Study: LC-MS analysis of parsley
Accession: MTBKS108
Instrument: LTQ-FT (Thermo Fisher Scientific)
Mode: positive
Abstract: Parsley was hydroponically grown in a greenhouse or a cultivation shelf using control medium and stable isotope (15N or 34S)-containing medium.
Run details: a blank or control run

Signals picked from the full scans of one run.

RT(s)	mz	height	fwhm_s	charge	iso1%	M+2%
4397	334.855	1.8e4	21	-	-	-
4397	502.276	1.7e4	26	-	-	-
4397	520.339	1.7e4	27	-	-	-
4397	394.658	1.6e4	27	-	-	-
4397	315.726	1.6e4	26	-	-	-
4397	251.904	1.5e4	20	-	-	-
4397	480.427	1.4e4	15	-	-	-
4397	394.652	1.4e4	30	-	-	-
4397	254.278	1.4e4	25	-	-	-
4397	649.975	1.2e4	21	-	-	-
4397	581.550	1.2e4	16	-	-	-
4399	561.196	4.5e4	27	-	-	-
4399	776.216	4.2e4	23	1	64	-
4399	845.079	3.0e4	25	-	-	-
4399	483.073	2.4e4	27	-	-	-
4399	481.779	2.1e4	25	-	-	-
4399	250.733	1.9e4	17	-	-	-
4399	255.479	1.9e4	9	-	-	-
4399	450.506	1.8e4	27	-	-	-
4399	425.007	1.6e4	14	-	-	-
4399	255.474	1.4e4	31	-	-	-
4399	255.480	1.4e4	21	-	-	-
4399	605.089	1.3e4	16	-	-	-
4399	190.523	1.2e4	27	-	-	-
4401	581.598	6.1e4	21	-	-	-
4401	526.210	5.9e4	19	-	-	-
4401	356.469	2.1e4	14	-	-	-
4401	751.773	1.8e4	30	-	-	-
4401	448.260	1.4e4	17	-	-	-
4401	190.528	1.4e4	12	-	-	-
4401	253.094	1.2e4	21	-	-	-
4403	658.163	2.6e4	19	2	117	-
4403	480.492	2.4e4	25	-	-	-
4403	409.273	2.3e4	25	-	-	-
4403	442.000	1.6e4	32	-	-	-
4403	346.332	1.5e4	12	-	-	-
4405	480.457	3.6e4	12	-	-	-
4405	561.634	2.0e4	27	-	-	-
4405	957.126	1.8e4	32	-	-	-
4405	315.722	1.3e4	29	-	-	-
4405	343.266	1.3e4	34	-	-	-
4407	581.569	2.7e4	6	-	-	-
4410	266.233	3.0e4	148	-	-	-
4410	736.663	1.9e4	29	-	-	-
4410	343.266	1.3e4	47	-	-	-
4418	253.086	1.2e6	12	-	-	-
4422	249.206	2.0e4	120	1	9	-
4434	277.180	4.1e4	25	1	20	-
4434	262.144	1.2e4	21	-	-	-
4458	343.266	1.3e4	17	1	20	-
4462	387.180	2.4e4	26	1	26	-
4479	343.266	1.3e4	26	-	-	-
4505	343.266	1.3e4	13	-	-	-
4529	327.271	1.1e4	13	-	-	-
4531	249.206	1.6e4	28	-	-	-
4542	341.250	1.2e4	22	-	-	-
4546	581.567	1.2e4	26	-	-	-
4553	391.284	2.0e4	851	-	-	-
4564	327.271	1.2e4	15	1	21	-
4566	343.266	1.4e4	39	-	-	-
4583	343.266	1.4e4	20	-	-	-
4583	327.271	1.3e4	13	-	-	-
4605	249.206	1.7e4	48	-	-	-
4636	343.266	1.6e4	59	-	-	-
4641	512.273	1.5e4	9	1	24	-
4658	341.251	1.2e4	20	1	25	-
4671	341.251	1.2e4	18	1	16	14
4676	249.206	1.4e4	35	-	-	-
4694	343.266	1.6e4	49	-	-	-
4698	266.233	1.6e4	146	-	-	-
4698	341.251	1.2e4	24	-	-	-
4700	249.206	1.4e4	42	-	-	-
4709	358.368	1.7e4	15	1	28	-
4709	327.271	1.5e4	134	1	27	-
4716	341.251	1.2e4	13	1	26	-
4718	343.266	1.7e4	37	-	-	-
4746	374.363	3.5e4	18	1	21	-
4748	249.206	1.5e4	24	-	-	-
4753	343.266	1.8e4	40	1	19	-
4762	249.206	1.6e4	104	1	19	-
4784	343.266	1.8e4	15	-	-	-
4786	327.271	1.7e4	86	1	21	-
4809	343.266	2.3e4	25	1	23	-
4837	341.251	1.5e4	124	-	-	-
4875	266.233	1.4e4	42	-	-	-
4879	327.271	2.0e4	68	1	21	-
4879	249.206	1.5e4	42	-	-	-
4881	341.251	1.5e4	86	1	18	-
4890	327.271	1.9e4	20	-	-	-
4890	266.233	1.3e4	22	-	-	-
4899	581.602	1.2e4	20	-	-	-
4921	343.266	1.2e4	33	-	-	-
4930	327.271	2.1e4	31	-	-	-
4945	343.266	1.2e4	68	-	-	-
4949	341.251	1.5e4	40	-	-	-
4954	249.206	1.2e4	13	1	22	-
4967	327.271	2.1e4	51	1	27	-
4978	249.206	1.5e4	26	1	15	-
5020	266.233	1.4e4	306	-	-	-
5022	327.271	2.3e4	31	-	-	-
